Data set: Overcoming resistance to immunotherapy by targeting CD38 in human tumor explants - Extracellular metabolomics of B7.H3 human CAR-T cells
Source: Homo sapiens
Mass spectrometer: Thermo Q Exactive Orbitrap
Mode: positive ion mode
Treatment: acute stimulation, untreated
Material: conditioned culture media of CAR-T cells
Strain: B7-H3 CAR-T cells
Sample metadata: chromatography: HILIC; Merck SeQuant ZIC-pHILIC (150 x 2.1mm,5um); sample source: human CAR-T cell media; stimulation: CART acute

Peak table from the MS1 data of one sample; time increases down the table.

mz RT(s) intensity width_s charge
103.087 5 1.6e6 5 -
118.086 12 3.2e6 11 -
154.990 12 9.3e5 5 -
85.076 26 2.6e6 5 -
103.087 26 1.0e6 5 -
87.092 26 3.1e5 7 -
242.284 27 1.0e6 8 1
85.076 38 1.2e6 5 -
103.087 38 5.8e5 5 -
98.071 44 2.1e6 12 1
123.067 60 6.1e5 17 -
102.066 60 3.1e5 5 -
207.018 61 6.7e5 114 1
144.982 64 6.4e5 107 -
211.181 75 4.4e5 86 -
85.076 77 7.3e5 10 -
103.087 79 3.7e5 13 -
98.071 80 3.2e6 7 1
73.076 80 3.1e6 8 1
137.082 80 2.3e6 8 1
101.071 80 1.1e6 8 -
179.093 80 9.8e5 10 1
97.076 80 9.1e5 8 -
149.082 80 8.3e5 10 -
170.093 80 7.7e5 8 -
193.109 80 7.5e5 10 -
117.066 80 7.4e5 8 -
169.109 80 5.7e5 10 -
165.077 80 5.5e5 21 -
141.077 80 5.4e5 8 -
220.119 80 5.1e5 10 -
191.093 80 4.9e5 11 -
194.104 80 4.6e5 10 -
153.077 80 4.5e5 94 -
142.061 80 4.5e5 10 -
202.109 80 4.4e5 10 -
205.109 80 4.4e5 14 -
197.104 80 4.4e5 8 -
177.114 80 4.2e5 10 -
208.120 80 4.1e5 8 -
206.104 80 3.8e5 10 -
131.082 80 3.6e5 8 -
195.088 80 3.6e5 20 -
209.104 80 3.5e5 11 -
102.066 80 3.5e5 8 -
87.055 80 3.4e5 8 -
176.093 80 3.4e5 10 -
116.082 80 3.4e5 8 -
211.119 80 3.1e5 8 -
183.088 80 3.1e5 15 -
218.104 80 3.1e5 10 -
161.082 80 3.1e5 25 -
193.002 82 4.6e5 111 -
155.093 91 7.5e5 5 -
126.103 91 6.5e5 5 -
103.087 91 5.3e5 5 -
178.109 91 4.6e5 5 -
232.119 91 4.3e5 5 -
209.013 91 3.0e5 107 -
217.120 91 2.9e5 5 -
413.267 95 3.2e5 7 -
654.332 96 1.8e6 11 1
637.306 96 4.3e5 8 1
934.642 96 4.2e5 11 1
834.602 98 1.2e6 13 1
371.101 98 9.1e5 10 1
554.177 98 8.2e5 10 1
702.214 98 8.1e5 9 1
638.337 98 7.4e5 9 1
663.455 98 6.6e5 13 1
776.232 98 5.8e5 9 1
688.608 98 4.7e5 13 1
684.203 98 4.4e5 13 1
381.298 98 4.3e5 14 -
621.311 98 3.7e5 8 -
850.251 98 3.3e5 13 1
801.554 98 3.3e5 8 1
665.533 98 3.3e5 14 1
485.272 98 2.8e5 14 -
504.323 98 2.8e5 9 -
480.158 98 2.8e5 9 -
622.895 98 2.6e5 7 3
445.120 98 2.6e5 9 -
808.585 99 1.7e6 15 1
119.085 99 1.3e6 5 -
836.616 99 8.4e5 15 1
455.335 99 7.0e5 14 1
782.569 99 6.9e5 15 1
680.480 99 6.7e5 13 1
660.578 99 5.7e5 16 1
297.082 99 5.2e5 16 -
389.112 99 5.0e5 21 1
463.131 99 4.4e5 9 1
591.497 99 3.8e5 14 1
615.724 99 3.2e5 13 -
438.379 99 2.6e5 16 -
760.585 100 3.2e6 16 1
742.637 100 3.0e6 10 1
628.183 100 1.6e6 14 1
810.600 100 1.5e6 16 1
786.601 100 1.5e6 15 1
450.379 100 1.2e6 15 1
788.615 100 9.7e5 17 1
806.570 100 9.2e5 15 1
758.569 100 7.4e5 17 1
741.640 100 7.0e5 10 -
812.616 100 6.8e5 17 1
371.352 100 6.5e5 13 -
784.585 100 6.3e5 13 1
614.572 100 6.3e5 19 1
586.541 100 5.3e5 16 1
341.305 100 4.9e5 15 -
566.303 100 4.6e5 13 -
619.527 100 4.1e5 19 1
832.586 100 3.8e5 14 1
644.908 100 3.6e5 8 3
729.590 100 3.3e5 13 -
600.882 100 3.3e5 12 -
747.594 100 3.3e5 8 1
813.683 100 3.2e5 21 1
674.425 100 3.0e5 8 -
610.184 100 2.8e5 12 -
746.603 100 2.8e5 6 -
792.589 100 2.7e5 10 -
785.652 100 2.7e5 13 -
637.403 100 2.6e5 12 -
703.575 101 2.2e6 17 1
355.284 101 1.2e6 16 1
452.285 101 1.1e6 16 -
719.561 101 1.0e6 13 1
486.346 101 9.9e5 15 1
480.316 101 8.5e5 14 1
223.064 101 6.1e5 16 -
369.352 101 4.6e5 17 -
732.554 101 4.4e5 16 1
584.243 101 4.2e5 10 1
359.315 101 3.6e5 17 -
433.352 101 2.9e5 14 -
451.289 101 2.9e5 17 -
388.379 101 2.6e5 14 -
373.295 102 5.6e5 17 -
331.284 102 5.0e5 16 -
630.399 102 2.9e5 10 -
413.307 102 2.9e5 10 -
376.259 103 2.8e6 15 1
422.348 103 2.0e6 15 1
713.609 103 1.7e6 12 -
387.311 103 1.7e6 16 1
685.577 103 1.4e6 13 -
427.303 103 1.3e6 18 1
313.274 103 9.3e5 17 1
390.321 103 8.6e5 16 -
487.281 103 7.5e5 15 -
405.321 103 7.4e5 15 -
415.342 103 6.5e5 13 1
691.529 103 6.3e5 14 1
701.559 103 5.2e5 15 1
394.353 103 2.6e5 12 -
394.290 105 1.5e6 15 -
343.154 105 1.4e6 15 1
770.502 105 7.9e5 12 1
120.089 105 5.9e5 15 -
798.533 105 5.8e5 12 -
395.277 105 4.7e5 17 -
743.278 105 3.4e5 12 -
404.301 105 3.3e5 13 -
811.668 105 3.3e5 15 -
418.244 105 2.9e5 14 -
343.132 106 2.7e5 9 -
275.113 107 1.0e6 13 -
243.183 107 6.9e5 15 -
133.065 107 3.1e5 10 -
437.194 108 2.7e6 15 1
281.138 108 2.5e6 15 1
536.213 108 1.7e6 14 1
362.290 108 1.7e6 15 1
135.080 108 1.5e6 14 -
484.191 108 1.3e6 10 1
458.234 108 1.3e6 14 1
345.264 108 1.1e6 15 1
327.232 108 1.1e6 13 1
343.227 108 8.9e5 13 1
383.219 108 8.6e5 13 1
378.264 108 8.5e5 12 -
397.201 108 6.9e5 16 -
325.216 108 5.9e5 10 1
457.239 108 5.3e5 16 -
345.242 108 5.3e5 16 -
354.264 108 5.0e5 10 -
330.264 108 4.9e5 9 -
331.002 108 4.5e5 13 -
535.217 108 4.5e5 13 -
431.161 108 4.2e5 12 -
304.175 108 4.1e5 13 -
519.186 108 4.0e5 13 -
596.364 108 3.9e5 9 -
357.147 108 3.6e5 15 -
634.376 108 3.1e5 12 -
253.216 108 2.9e5 13 -
394.259 108 2.9e5 10 -
